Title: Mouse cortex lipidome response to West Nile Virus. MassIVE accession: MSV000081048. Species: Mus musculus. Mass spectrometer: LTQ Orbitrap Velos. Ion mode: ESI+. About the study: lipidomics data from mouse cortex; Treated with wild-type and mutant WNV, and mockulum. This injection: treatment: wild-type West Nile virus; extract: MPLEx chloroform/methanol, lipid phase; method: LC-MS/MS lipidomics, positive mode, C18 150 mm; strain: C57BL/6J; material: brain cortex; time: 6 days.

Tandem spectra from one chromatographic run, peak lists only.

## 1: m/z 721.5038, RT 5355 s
355.3524 [258]
437.3972 [334]
522.3516 [236]
543.4347 [224]
547.4606 [293]
580.4218 [465]
581.3156 [204]
606.5306 [269]
623.5693 [1000]
635.8315 [223]
660.9177 [369]
661.5400 [721]
662.3486 [359]
675.6249 [345]
685.4878 [262]
703.1722 [777]
704.0643 [987]
704.7369 [471]

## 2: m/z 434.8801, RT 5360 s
208.9423 [42]
210.9158 [79]
320.9882 [366]
322.8405 [1000]
324.8333 [262]
377.2758 [51]
399.2860 [41]
417.3042 [168]

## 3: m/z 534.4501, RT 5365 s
268.9762 [83]
370.0375 [82]
396.9927 [90]
448.6512 [121]
449.3734 [176]
450.2740 [161]
452.2278 [262]
460.1332 [142]
474.1939 [453]
475.1638 [190]
476.1138 [232]
477.2014 [190]
490.5709 [125]
498.5296 [132]
499.3437 [123]
516.4368 [812]
517.2889 [592]
534.4570 [1000]

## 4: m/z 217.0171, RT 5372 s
70.0376 [74]
114.1243 [81]
123.0031 [92]
125.0767 [143]
129.0564 [227]
130.0075 [55]
142.9756 [61]
147.1735 [179]
155.0092 [288]
157.0910 [1000]
158.0283 [80]
159.0521 [61]
161.1237 [87]
173.1522 [293]
175.0310 [75]
185.9183 [72]
188.9409 [71]
199.1503 [797]

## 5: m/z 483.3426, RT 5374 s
236.9968 [14]
253.1019 [20]
295.2477 [33]
309.1856 [16]
329.1622 [24]
334.9518 [13]
343.2592 [20]
395.2096 [16]
397.8303 [27]
400.8933 [31]
409.2774 [20]
423.3194 [35]
425.2913 [33]
439.2006 [15]
441.0735 [14]
465.3213 [103]
466.4028 [60]
483.3400 [1000]

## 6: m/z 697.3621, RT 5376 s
311.2424 [125]
312.2230 [48]
323.3104 [147]
340.0004 [49]
577.4982 [81]
599.5071 [1000]
637.1312 [104]
678.5498 [66]
679.7440 [99]
680.4832 [126]

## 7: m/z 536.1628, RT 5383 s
147.0649 [41]
149.0444 [723]
167.0549 [149]
221.0835 [159]
223.0625 [86]
225.0418 [50]
239.0944 [48]
281.0502 [931]
299.0606 [1000]
326.9637 [79]
341.0153 [90]
344.9750 [300]
359.0275 [149]
415.0345 [299]
417.8537 [87]
476.8670 [41]

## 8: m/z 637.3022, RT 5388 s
181.1496 [58]
295.1027 [44]
323.2368 [41]
403.2745 [104]
491.4637 [85]
531.3939 [66]
555.2532 [109]
561.3598 [40]
576.7419 [48]
577.4040 [112]
579.3560 [116]
581.2850 [1000]
593.2417 [75]
601.5367 [51]
619.4102 [204]
620.3005 [91]
628.5449 [77]

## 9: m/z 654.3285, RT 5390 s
138.0259 [217]
311.3645 [248]
343.2184 [191]
390.3018 [173]
408.2483 [205]
417.2180 [182]
521.2499 [216]
567.1257 [291]
569.2234 [1000]
585.9379 [174]
592.4831 [232]
594.1639 [486]
597.1248 [235]
610.0692 [221]
611.5400 [206]
635.7777 [181]
636.5720 [810]
637.2847 [424]

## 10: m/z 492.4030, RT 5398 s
270.2269 [130]
343.1860 [47]
404.2462 [73]
407.1547 [99]
410.0544 [107]
430.2745 [63]
432.2507 [158]
434.1906 [68]
446.3307 [58]
447.3503 [1000]
474.3774 [328]
475.3724 [114]
484.0243 [114]

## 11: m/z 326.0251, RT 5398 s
223.9773 [41]
224.9780 [315]
266.0047 [431]
266.9886 [1000]

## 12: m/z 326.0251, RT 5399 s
168.2041 [43]
238.2980 [50]
240.9844 [89]
244.0234 [52]
252.1475 [87]
253.1800 [56]
263.3209 [41]
265.9584 [1000]
267.0945 [509]
268.1949 [96]
284.2467 [52]
307.2702 [89]
308.2751 [310]
309.3358 [147]

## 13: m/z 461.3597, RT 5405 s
141.1338 [108]
155.1159 [242]
176.9664 [82]
255.1701 [160]
289.1307 [277]
303.1140 [352]
307.1054 [79]
329.2113 [149]
379.0257 [106]
387.1567 [76]
401.1670 [232]
402.1603 [97]
403.2150 [176]
419.3921 [74]
434.4743 [83]
443.3205 [709]
444.3119 [74]
461.3663 [1000]
